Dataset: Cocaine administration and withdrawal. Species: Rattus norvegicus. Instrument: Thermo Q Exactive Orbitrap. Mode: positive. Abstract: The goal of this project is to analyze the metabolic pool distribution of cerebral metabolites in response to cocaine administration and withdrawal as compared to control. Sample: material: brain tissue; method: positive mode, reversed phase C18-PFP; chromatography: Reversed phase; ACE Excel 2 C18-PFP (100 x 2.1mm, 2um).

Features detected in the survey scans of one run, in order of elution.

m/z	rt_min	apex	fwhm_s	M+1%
340.3	3.84	4.4e4	4	-
526.4	3.84	3.3e4	5	-
272.1	3.84	3.2e4	4	-
271.4	3.84	2.8e4	3	-
165.1	3.84	7.9e4	4	-
867.9	3.84	3.3e4	4	-
931.7	3.84	3.1e4	5	-
929.3	3.84	2.9e4	2	-
876.9	3.84	2.7e4	3	-
458.7	3.85	7.3e4	2	-
875.5	3.85	6.7e4	2	24
858.9	3.85	6.6e4	3	-
872.5	3.85	6.3e4	6	65
929.9	3.85	5.4e4	4	-
779.6	3.85	4.1e4	3	-
714.8	3.85	3.7e4	5	40
864.4	3.85	3.6e4	2	73
460.3	3.85	3.3e4	3	-
868.6	3.85	3.0e4	4	-
878.1	3.85	2.8e4	3	-
469.8	3.86	6.9e4	2	27
952.7	3.86	6.4e4	3	-
228.1	3.86	5.8e4	3	-
450.3	3.86	5.7e4	2	43
857.6	3.86	5.6e4	4	-
455.4	3.86	4.6e4	2	36
211.1	3.86	3.8e4	5	-
863.8	3.86	3.8e4	3	-
233.2	3.86	3.2e4	9	-
95.3	3.86	9.7e4	6	-
351.0	3.86	6.8e4	2	-
316.2	3.86	4.8e4	3	-
386.2	3.86	2.8e4	2	-
317.2	3.87	8.7e4	2	-
333.2	3.88	8.2e4	2	-
189.1	3.88	4.5e4	3	-
170.2	3.88	4.2e4	22	-
355.2	3.88	3.1e4	2	-
206.2	3.88	7.6e4	4	-
725.1	3.88	5.0e4	3	-
157.2	3.88	4.0e4	3	-
548.4	3.88	3.6e4	2	-
740.6	3.88	3.0e4	2	-
722.0	3.88	2.7e4	3	55
850.7	3.89	5.8e4	1	50
480.9	3.90	1.3e5	2	-
352.1	3.90	1.2e5	2	20
334.2	3.90	1.1e5	3	-
490.0	3.90	1.0e5	3	-
472.3	3.90	8.8e4	2	-
325.3	3.90	8.4e4	2	29
628.3	3.90	7.8e4	4	54
491.8	3.90	6.3e4	2	-
650.5	3.90	6.2e4	3	47
412.2	3.90	5.4e4	2	-
413.2	3.90	5.1e4	2	-
922.0	3.90	3.8e4	3	-
925.5	3.90	3.5e4	3	75
630.3	3.90	3.5e4	2	-
415.2	3.90	3.1e4	2	-
633.6	3.90	2.8e4	4	-
625.0	3.91	1.2e5	2	-
401.0	3.91	9.2e4	3	-
402.1	3.91	7.1e4	2	-
601.2	3.91	6.5e4	2	-
620.6	3.91	6.2e4	3	-
634.2	3.91	5.7e4	3	-
635.8	3.91	5.3e4	3	-
622.0	3.91	5.1e4	3	-
410.1	3.91	4.8e4	3	-
404.1	3.91	4.8e4	3	-
920.1	3.91	4.5e4	2	-
923.1	3.91	4.4e4	2	77
657.1	3.91	4.1e4	2	-
656.2	3.91	4.1e4	2	-
403.2	3.91	4.0e4	2	-
958.4	3.91	3.7e4	3	-
631.2	3.91	3.7e4	3	38
414.2	3.91	3.6e4	3	-
710.6	3.91	3.4e4	2	-
485.3	3.91	3.4e4	2	-
405.2	3.91	3.3e4	3	-
624.1	3.91	3.2e4	2	-
925.9	3.91	3.1e4	3	-
618.4	3.91	3.0e4	3	-
387.1	3.91	3.0e4	3	-
928.0	3.91	3.0e4	3	-
330.0	3.91	3.7e4	6	-
497.9	3.91	3.4e4	2	-
411.2	3.91	2.9e4	3	-
212.9	3.92	7.5e4	2	-
848.2	3.93	6.7e4	3	-
951.3	3.93	6.1e4	2	-
222.0	3.93	4.3e4	3	-
849.0	3.93	6.1e4	3	-
832.6	3.93	5.8e4	2	-
335.2	3.93	5.8e4	3	-
818.9	3.93	4.3e4	3	-
839.0	3.93	3.7e4	2	-
925.0	3.93	3.3e4	4	-
838.2	3.93	2.8e4	2	-
503.0	3.94	8.6e4	2	-
164.1	3.94	6.7e4	8	-
514.0	3.94	6.0e4	3	13
504.3	3.94	5.8e4	3	32
494.4	3.94	5.8e4	2	-
672.5	3.94	4.5e4	3	33
972.3	3.94	4.5e4	5	-
223.1	3.94	3.7e4	14	-
437.0	3.94	3.0e4	2	-
972.8	3.95	7.6e4	4	48
975.6	3.95	6.8e4	4	-
224.1	3.95	5.5e4	3	-
849.6	3.95	3.5e4	3	-
148.1	3.95	3.2e4	13	-
833.3	3.95	2.9e4	3	-
895.0	3.96	6.0e4	3	-
966.3	3.96	4.2e4	3	60
284.1	3.96	3.7e4	2	-
798.4	3.96	3.0e4	3	-
817.7	3.96	2.7e4	4	-
90.2	3.96	1.0e5	102	-
146.3	3.96	6.1e4	7	-
904.5	3.96	4.7e4	3	-
997.2	3.96	4.3e4	3	68
795.2	3.96	3.7e4	3	-
983.5	3.96	2.8e4	3	81
985.6	3.96	2.7e4	3	-
147.1	3.97	1.3e5	7	-
293.0	3.97	9.6e4	2	-
159.2	3.97	7.1e4	3	-
217.1	3.97	6.9e4	13	-
129.2	3.97	6.0e4	7	-
177.1	3.97	5.6e4	7	-
891.3	3.97	4.6e4	3	66
526.4	3.97	4.5e4	3	-
329.4	3.97	4.3e4	3	-
897.5	3.97	4.2e4	3	59
191.2	3.97	4.1e4	3	-
899.5	3.97	4.0e4	3	-
850.0	3.97	3.7e4	3	-
857.0	3.97	3.2e4	6	66
274.2	3.97	3.1e4	3	-
94.2	3.97	3.1e4	10	-
822.9	3.97	2.8e4	4	-
810.8	3.97	2.7e4	3	61
836.6	3.98	7.3e4	4	-
887.6	3.98	5.1e4	3	-
886.7	3.98	4.7e4	3	-
900.3	3.98	4.5e4	2	-
893.0	3.98	4.4e4	4	41
821.2	3.98	3.9e4	3	-
986.6	3.98	3.9e4	1	-
824.1	3.98	3.5e4	4	-
907.5	3.98	3.1e4	4	64
807.6	3.98	3.0e4	3	-
840.2	3.98	2.8e4	3	-
935.2	3.98	2.7e4	4	-
294.1	3.98	9.8e4	3	26
842.0	3.98	6.4e4	3	-
903.4	3.98	6.0e4	3	-
524.9	3.98	5.8e4	3	-
318.2	3.98	5.4e4	2	-
536.0	3.98	5.2e4	3	31
94.9	3.98	4.8e4	2	-
516.3	3.98	4.7e4	3	-
902.3	3.98	4.6e4	3	-
901.0	3.98	4.5e4	4	-
854.0	3.98	4.4e4	3	-
942.5	3.98	3.6e4	4	57
843.7	3.98	3.5e4	3	64
852.9	3.98	3.3e4	3	-
694.6	3.98	2.9e4	5	-
317.2	3.99	5.9e4	2	-
853.3	3.99	4.2e4	4	-
987.2	3.99	3.6e4	4	-
203.1	4.00	9.4e4	2	-
305.1	4.00	4.7e4	3	-
225.2	4.00	4.7e4	3	-
835.8	4.00	4.6e4	3	-
101.2	4.01	3.1e4	52	-
255.1	4.01	2.8e4	13	-
842.9	4.01	2.7e4	3	-
93.1	4.02	1.1e5	78	-
546.9	4.02	9.6e4	3	46
242.0	4.02	8.0e4	2	29
538.3	4.02	5.2e4	2	-
258.1	4.02	2.9e4	3	-
268.9	4.02	2.8e4	5	-
95.3	4.03	1.1e5	6	-
498.3	4.03	3.0e4	3	-
428.4	4.03	3.6e4	2	-
104.3	4.03	3.4e4	29	-
768.8	4.04	1.1e5	2	27
298.2	4.04	8.7e4	2	-
786.1	4.04	6.4e4	3	-
299.2	4.04	5.3e4	2	-
315.0	4.04	3.6e4	3	-
124.2	4.04	2.9e4	18	-
776.9	4.04	2.8e4	3	-
